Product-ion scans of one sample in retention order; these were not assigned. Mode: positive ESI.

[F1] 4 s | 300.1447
m/z = 116.0231, 141.1790, 194.0957, 214.9530, 237.2032, 240.1119, 241.1478, 255.2668, 258.2655, 259.0071, 275.0930, 276.8753, 282.2050, 283.2374
RA = 11, 8, 9, 7, 10, 33, 25, 9, 13, 17, 7, 10, 97, 100

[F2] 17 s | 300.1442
m/z = 125.1046, 183.1624, 216.2581, 232.1170, 240.1552, 242.0020, 253.2740, 254.1952, 255.2190, 258.0458, 258.9350, 265.2269, 282.1431, 283.1352
RA = 12, 9, 9, 8, 37, 10, 8, 31, 40, 25, 25, 16, 77, 100

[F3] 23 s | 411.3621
m/z = 121.1257, 163.0566, 257.1977, 271.3085, 275.1670, 285.2389, 309.3431, 313.3233, 327.2444, 351.1183, 353.0772, 369.1794, 393.2911, 394.3115
RA = 8, 8, 8, 8, 15, 9, 10, 14, 14, 19, 8, 10, 100, 30

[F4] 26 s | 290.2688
m/z = 120.1550, 122.1449, 202.1169, 231.0243, 232.1669, 235.2538, 244.1190, 246.0966, 247.8714, 248.8738, 264.0275, 267.9733, 272.1564, 273.0933
RA = 6, 9, 51, 18, 10, 11, 12, 13, 9, 20, 7, 8, 100, 88

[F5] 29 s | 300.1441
m/z = 177.0050, 199.1837, 214.1053, 215.0536, 226.0493, 240.1145, 241.1096, 254.2881, 255.1912, 256.1639, 259.0536, 265.1928, 282.1776, 283.2314
RA = 6, 6, 6, 12, 6, 36, 14, 6, 18, 7, 13, 18, 100, 94

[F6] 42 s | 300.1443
m/z = 214.9180, 240.2486, 241.0063, 247.3091, 254.2375, 256.1468, 257.0362, 258.2157, 259.0179, 265.1011, 273.1914, 273.9572, 282.3161, 283.2629
RA = 14, 62, 18, 18, 14, 26, 9, 12, 30, 21, 11, 12, 100, 97

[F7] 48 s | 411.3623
m/z = 121.0951, 271.2674, 275.3114, 287.1967, 295.2545, 299.0005, 313.2289, 327.2980, 351.0665, 369.1257, 375.3510, 383.3079, 393.2670, 394.3326
RA = 9, 7, 12, 8, 9, 7, 8, 8, 15, 9, 11, 10, 100, 13

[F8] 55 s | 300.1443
m/z = 162.1583, 173.1711, 200.1606, 222.1628, 237.2062, 240.8085, 255.1634, 256.2791, 258.1133, 259.0154, 264.2520, 272.2607, 282.2580, 283.1730
RA = 5, 8, 7, 6, 5, 25, 25, 9, 15, 39, 8, 11, 100, 63

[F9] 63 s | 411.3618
m/z = 157.0105, 271.1898, 275.2875, 309.3503, 313.2955, 327.3487, 351.1860, 355.2395, 365.3372, 369.2108, 375.3398, 383.4166, 393.3068, 394.3385
RA = 6, 11, 24, 7, 6, 11, 8, 10, 7, 9, 7, 9, 100, 15

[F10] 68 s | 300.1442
m/z = 187.1969, 201.1453, 215.1254, 219.1053, 240.0601, 241.0302, 242.0645, 244.1767, 257.2591, 258.0548, 258.9176, 265.0468, 282.2293, 283.1763
RA = 8, 5, 7, 6, 12, 57, 6, 8, 5, 7, 26, 12, 87, 100

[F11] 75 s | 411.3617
m/z = 121.0677, 149.0993, 271.2322, 275.2826, 301.2037, 313.1515, 351.1202, 355.2439, 367.0474, 369.3663, 383.2854, 384.7858, 393.2813, 394.2254
RA = 9, 10, 12, 24, 11, 13, 21, 10, 16, 9, 8, 8, 100, 13

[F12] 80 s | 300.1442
m/z = 180.0929, 194.1552, 229.1868, 240.2222, 241.1788, 244.1760, 256.1891, 258.1311, 259.0248, 264.2060, 265.1169, 282.2479, 283.2300, 300.1404
RA = 7, 7, 8, 20, 12, 11, 7, 21, 17, 16, 10, 100, 83, 8

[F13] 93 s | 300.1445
m/z = 171.1385, 215.1629, 240.1188, 240.9436, 243.2101, 255.2359, 258.1355, 258.9857, 264.2728, 265.2167, 268.0818, 272.2538, 282.1710, 283.2057
RA = 8, 6, 20, 9, 9, 12, 10, 10, 11, 10, 9, 4, 46, 100

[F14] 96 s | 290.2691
m/z = 185.0822, 200.1136, 202.0459, 202.8513, 220.1596, 227.1739, 228.2827, 242.2482, 245.1591, 249.0833, 254.2511, 255.1406, 272.1179, 273.0471
RA = 13, 7, 30, 7, 8, 18, 26, 47, 9, 12, 6, 8, 72, 100

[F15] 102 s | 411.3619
m/z = 163.1375, 257.2839, 269.3023, 287.2537, 299.1855, 309.2970, 327.3232, 341.3303, 351.2531, 369.2450, 375.4447, 383.3961, 393.4268, 394.2457
RA = 6, 6, 6, 5, 10, 6, 6, 7, 9, 10, 7, 5, 100, 10

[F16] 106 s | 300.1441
m/z = 106.1314, 240.1173, 240.9008, 243.2903, 253.1877, 254.2618, 256.1901, 258.0133, 258.9823, 264.1892, 269.7267, 271.1107, 282.3378, 283.2627
RA = 14, 27, 34, 11, 17, 30, 23, 28, 20, 13, 20, 13, 100, 92

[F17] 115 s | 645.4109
m/z = 362.3726, 381.4529, 415.2066, 541.2733, 547.4058, 563.2413, 586.1489, 587.1702, 600.8340, 613.4050, 617.5118, 623.9823, 627.3759, 628.1983
RA = 12, 17, 11, 60, 14, 16, 14, 28, 54, 26, 22, 16, 100, 24

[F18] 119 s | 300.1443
m/z = 111.0907, 182.1881, 198.2317, 235.2279, 241.1161, 242.0638, 254.2383, 255.1309, 258.1799, 258.8930, 264.1403, 272.1604, 282.3157, 283.1816
RA = 19, 8, 7, 20, 24, 18, 37, 24, 38, 10, 10, 9, 100, 50

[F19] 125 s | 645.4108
m/z = 350.8749, 381.3656, 419.0590, 467.6687, 525.7565, 585.2357, 609.6262, 617.3445, 627.3731, 628.0934, 628.7919, 635.1187, 635.7330, 636.4407
RA = 22, 24, 21, 20, 38, 31, 22, 22, 100, 26, 21, 29, 46, 33

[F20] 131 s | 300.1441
m/z = 218.1219, 240.1040, 240.9746, 251.0660, 255.1916, 256.1286, 264.1420, 264.9994, 272.0958, 273.1638, 281.2892, 282.1981, 283.1538, 291.1123
RA = 9, 33, 35, 6, 6, 12, 16, 10, 8, 7, 6, 100, 81, 6

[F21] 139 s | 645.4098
m/z = 561.3405, 583.3501, 587.3749, 591.3929, 599.3647, 600.3475, 601.3723, 609.3737, 610.3739, 613.2999, 617.3419, 626.6507, 627.3689, 628.3488
RA = 4, 4, 6, 4, 6, 4, 6, 17, 5, 9, 5, 11, 100, 7

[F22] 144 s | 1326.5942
m/z = 326.9443, 345.1416, 412.9231, 431.1343, 517.2043, 585.1630, 603.2772, 671.2196, 689.3397, 775.3897, 861.3661, 1033.3866, 1119.3735, 1291.6886
RA = 46, 72, 45, 84, 86, 46, 100, 47, 99, 92, 82, 48, 49, 71

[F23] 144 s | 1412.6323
m/z = 327.1336, 345.0580, 431.1703, 517.2267, 603.2716, 671.1934, 689.4313, 775.2676, 861.3939, 947.5670, 1033.6284, 1205.5568, 1291.6465, 1377.8239
RA = 34, 51, 71, 71, 100, 56, 80, 57, 72, 42, 40, 32, 38, 43

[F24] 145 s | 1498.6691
m/z = 413.0469, 431.1249, 517.2341, 585.3923, 603.4324, 671.3530, 689.3119, 757.2815, 775.3324, 861.4514, 947.4825, 1033.5249, 1377.7455, 1463.8354
RA = 47, 59, 98, 43, 100, 60, 85, 49, 93, 67, 55, 78, 42, 70

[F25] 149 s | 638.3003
m/z = 133.0865, 147.0449, 155.0699, 163.0740, 173.0803, 177.0529, 191.0923, 241.1051, 259.1166, 277.1268, 345.1532, 374.8268, 393.7224, 433.7853
RA = 4, 3, 100, 6, 20, 3, 5, 6, 17, 4, 4, 3, 3, 3

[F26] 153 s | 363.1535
m/z = 226.0353, 233.1600, 279.1861, 293.0525, 294.0174, 295.0987, 303.1861, 305.1361, 317.2531, 319.1561, 327.2131, 331.0416, 344.1902, 345.1598
RA = 5, 4, 8, 9, 13, 7, 9, 4, 7, 6, 10, 8, 20, 100

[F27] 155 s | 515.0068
m/z = 104.9919, 186.9951, 268.9980
RA = 30, 100, 52

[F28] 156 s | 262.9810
m/z = 104.9919, 180.9780, 262.9816
RA = 100, 7, 3

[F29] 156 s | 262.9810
m/z = 105.0150, 180.9782, 191.1355, 203.0423, 205.0726, 221.1406, 227.1080, 235.1818, 245.1681
RA = 100, 22, 2, 4, 5, 2, 2, 6, 29

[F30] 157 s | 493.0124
m/z = 104.9919, 186.9951, 247.0035, 268.9981, 329.0064
RA = 37, 24, 100, 2, 15

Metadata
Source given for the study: soil microbial community
MS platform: LTQ Orbitrap Velos Pro
Time: 10 min after wet-up
Material: arid grassland soil
Method: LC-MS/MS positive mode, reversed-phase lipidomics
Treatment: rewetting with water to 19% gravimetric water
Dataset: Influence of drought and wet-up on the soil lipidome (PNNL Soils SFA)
